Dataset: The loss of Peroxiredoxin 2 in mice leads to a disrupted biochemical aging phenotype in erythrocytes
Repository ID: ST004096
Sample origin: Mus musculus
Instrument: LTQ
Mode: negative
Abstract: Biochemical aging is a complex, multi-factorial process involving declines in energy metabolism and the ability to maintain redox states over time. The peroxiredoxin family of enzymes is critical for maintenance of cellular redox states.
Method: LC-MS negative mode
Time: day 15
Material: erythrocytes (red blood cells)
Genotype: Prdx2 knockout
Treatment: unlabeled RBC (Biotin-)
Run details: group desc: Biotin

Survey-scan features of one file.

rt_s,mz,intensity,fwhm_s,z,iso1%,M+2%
248,357.7,1.7e3,3,-,-,-
248,381.4,1.6e3,2,-,-,-
248,586.7,1.4e3,5,-,-,-
249,314.8,6.6e3,2,-,-,-
249,276.4,1.9e3,4,-,-,-
249,300.4,1.8e3,9,-,-,-
249,443.8,1.6e3,8,-,-,-
249,346.2,1.5e3,3,-,-,-
249,436.6,1.4e3,3,-,-,-
249,409.6,1.4e3,2,-,-,-
249,459.6,1.4e3,7,-,-,-
249,456.6,2.1e3,5,1,38,-
249,344.1,1.5e3,5,-,-,-
249,628.4,1.3e3,6,-,-,-
249,656.2,1.3e3,12,-,-,-
250,315.3,2.9e3,8,-,-,-
250,417.3,2.7e3,3,-,-,-
250,249.2,2.4e3,5,-,-,-
250,326.3,2.2e3,3,-,-,-
250,462.6,1.6e3,8,-,-,-
250,287.3,1.6e3,5,-,-,-
250,480.2,1.5e3,8,-,-,-
250,314.4,3.3e3,9,-,-,-
250,343.0,2.2e3,4,-,-,-
250,336.7,1.8e3,4,-,-,-
250,643.0,1.6e3,3,-,-,-
250,500.3,1.4e3,2,-,-,-
250,441.5,1.4e3,5,-,-,-
250,162.1,7.7e3,4,-,-,-
250,352.7,2.1e3,5,-,-,-
250,673.1,1.9e3,3,-,-,-
250,325.2,1.7e3,11,-,-,-
250,387.6,1.5e3,8,-,-,-
250,495.9,1.5e3,4,-,-,-
250,478.9,1.5e3,4,-,-,-
250,368.5,1.3e3,7,-,-,-
251,252.1,2.6e3,10,-,-,-
251,437.9,1.8e3,5,-,-,-
251,378.9,1.6e3,12,-,-,-
251,429.5,1.6e3,6,-,-,-
251,394.4,1.6e3,6,-,-,-
251,475.9,1.4e3,5,-,-,-
251,480.8,1.3e3,2,-,-,-
251,502.3,3.7e3,2,-,-,-
251,142.3,1.8e3,6,-,-,-
251,348.4,1.8e3,15,-,-,-
251,335.5,1.8e3,5,-,-,-
251,350.1,1.7e3,10,-,-,-
252,313.1,6.4e3,4,-,-,-
252,272.8,2.8e3,14,-,-,-
252,410.6,1.8e3,9,-,-,-
252,392.9,1.8e3,3,-,-,-
252,310.5,1.7e3,3,-,-,-
252,387.1,1.6e3,5,-,-,-
252,399.5,1.5e3,10,-,-,-
252,506.9,1.5e3,6,-,-,-
252,526.5,1.4e3,2,-,-,-
252,482.5,1.3e3,3,-,-,-
252,418.5,3.7e3,16,1,26,-
252,417.0,2.1e3,5,-,-,-
252,484.5,1.8e3,13,-,-,-
252,564.7,1.6e3,3,-,-,-
252,382.4,1.4e3,9,-,-,-
253,326.7,2.5e3,4,-,-,-
253,549.1,1.5e3,4,-,-,-
253,543.9,1.5e3,3,-,-,-
253,498.5,1.4e3,10,-,-,-
253,360.3,1.3e3,2,-,-,-
253,400.4,2.5e3,4,-,-,-
253,546.6,2.2e3,3,-,-,-
253,338.6,1.6e3,5,-,-,-
253,452.8,1.4e3,4,-,-,-
253,406.9,1.3e3,10,-,-,-
253,381.5,1.3e3,10,-,-,-
254,502.2,3.8e3,6,1,26,-
254,370.7,2.3e3,12,-,-,-
254,655.3,2.2e3,4,-,-,-
254,421.5,2.1e3,2,-,-,-
254,514.2,2.0e3,4,-,-,-
254,350.6,1.9e3,9,-,-,-
254,468.6,1.7e3,4,-,-,-
254,432.0,1.5e3,8,-,-,-
254,474.5,1.5e3,3,-,-,-
254,345.8,1.5e3,5,-,-,-
254,520.2,1.5e3,9,-,-,-
254,636.5,1.4e3,3,-,-,-
254,308.7,2.3e3,6,-,-,-
254,420.6,2.0e3,4,-,-,-
254,640.2,1.8e3,2,-,-,-
254,428.9,1.8e3,5,-,-,-
254,436.7,1.8e3,5,-,-,-
254,480.6,1.5e3,2,-,-,-
254,540.7,1.5e3,3,-,-,-
254,664.4,1.5e3,6,-,-,-
255,440.0,2.4e3,2,-,-,-
255,622.3,1.5e3,4,-,-,-
255,448.8,1.3e3,5,-,-,-
255,746.2,1.3e3,3,-,-,-
255,384.8,2.0e3,6,-,-,-
255,390.9,1.6e3,3,-,-,-
255,273.3,1.5e3,4,-,-,-
255,543.3,1.4e3,4,-,-,-
255,585.9,1.3e3,5,-,-,-
255,385.9,1.3e3,4,-,-,-
255,462.8,2.6e3,5,-,-,-
255,460.8,2.5e3,8,-,-,-
255,480.9,1.5e3,1,-,-,-
255,552.2,1.5e3,3,-,-,-
255,586.3,1.3e3,5,-,-,-
255,388.2,1.3e3,4,-,-,-
256,111.2,3.2e3,5,-,-,-
256,494.5,2.2e3,2,-,-,-
256,477.3,1.7e3,8,-,-,-
256,562.3,1.6e3,3,-,-,-
256,443.5,1.6e3,4,-,-,-
256,476.2,1.5e3,6,-,-,-
256,426.3,1.5e3,5,-,-,-
256,450.8,1.4e3,7,-,-,-
256,394.9,1.4e3,5,-,-,-
256,461.8,1.3e3,4,-,-,-
256,371.2,2.7e3,5,-,-,-
256,377.3,1.7e3,4,-,-,-
256,419.4,1.5e3,5,1,40,-
256,511.2,1.5e3,4,-,-,-
256,473.9,1.4e3,3,-,-,-
257,291.1,1.6e3,16,-,-,-
257,337.1,1.6e3,3,-,-,-
257,373.5,1.5e3,4,-,-,-
257,325.3,1.5e3,6,-,-,-
257,403.7,1.3e3,3,-,-,-
257,191.2,2.9e3,6,-,-,-
257,332.6,2.2e3,4,-,-,-
257,670.2,1.6e3,5,-,-,-
257,259.2,1.6e3,6,-,-,-
257,538.3,1.5e3,3,-,-,-
257,378.6,1.4e3,3,-,-,-
257,481.5,1.3e3,6,-,-,-
258,636.1,2.3e3,4,-,-,-
258,467.2,1.8e3,3,-,-,-
258,387.4,1.8e3,5,-,-,-
258,414.7,1.8e3,8,-,-,-
258,670.4,1.6e3,8,-,-,-
258,237.2,2.8e3,4,-,-,-
258,500.4,2.1e3,8,-,-,-
258,429.3,1.8e3,5,-,-,-
258,462.4,1.8e3,3,-,-,-
258,338.3,1.6e3,14,-,-,-
258,648.6,1.3e3,5,-,-,-
259,523.9,1.8e3,5,-,-,-
259,502.6,1.7e3,3,-,-,-
259,472.7,1.5e3,6,-,-,-
259,582.1,1.4e3,5,-,-,-
259,432.7,1.3e3,5,-,-,-
259,520.8,1.3e3,2,-,-,-
259,127.2,6.9e3,5,-,-,-
259,195.1,4.0e3,11,-,-,-
259,418.0,3.3e3,4,-,-,-
259,533.1,1.7e3,4,-,-,-
259,437.7,1.6e3,4,-,-,-
259,638.2,1.6e3,4,-,-,-
259,522.7,1.5e3,1,-,-,-
259,542.9,1.5e3,3,-,-,-
259,447.4,1.3e3,8,-,-,-
259,416.3,5.5e3,3,-,-,-
259,363.5,2.0e3,5,-,-,-
259,605.0,1.6e3,5,-,-,-
259,485.7,1.6e3,2,-,-,-
259,403.1,1.6e3,2,-,-,-
259,438.5,1.5e3,8,-,-,-
259,540.2,1.5e3,5,-,-,-
259,602.5,1.3e3,2,-,-,-
259,594.0,1.3e3,3,1,62,-
260,370.4,2.1e3,5,-,-,-
260,238.3,1.8e3,5,-,-,-
260,341.5,1.5e3,5,-,-,-
260,524.4,2.1e3,7,-,-,-
260,344.8,2.0e3,3,-,-,-
260,385.1,1.4e3,3,-,-,-
260,561.3,1.4e3,2,-,-,-
261,338.8,2.4e3,3,-,-,-
261,378.0,1.5e3,7,-,-,-
261,671.4,1.4e3,10,-,-,-
261,261.2,6.2e3,2,-,-,-
261,944.4,5.8e3,1,1,50,-
261,342.9,2.3e3,2,-,-,-
261,309.5,1.3e3,10,-,-,-
262,534.2,6.9e3,2,1,27,-
262,225.2,5.6e3,6,-,-,-
262,619.0,3.7e3,3,1,36,-
262,248.1,2.8e3,2,-,-,-
262,262.3,2.7e3,2,-,-,-
262,639.9,2.4e3,5,-,-,-
262,326.5,2.3e3,9,-,-,-
262,618.4,2.0e3,6,-,-,-
262,808.3,1.9e3,3,-,-,-
262,669.9,1.4e3,4,-,-,-
262,618.0,4.6e3,4,-,-,-
262,723.3,1.7e3,3,-,-,-
262,274.1,1.7e3,3,-,-,-
263,329.7,3.2e3,5,-,-,-
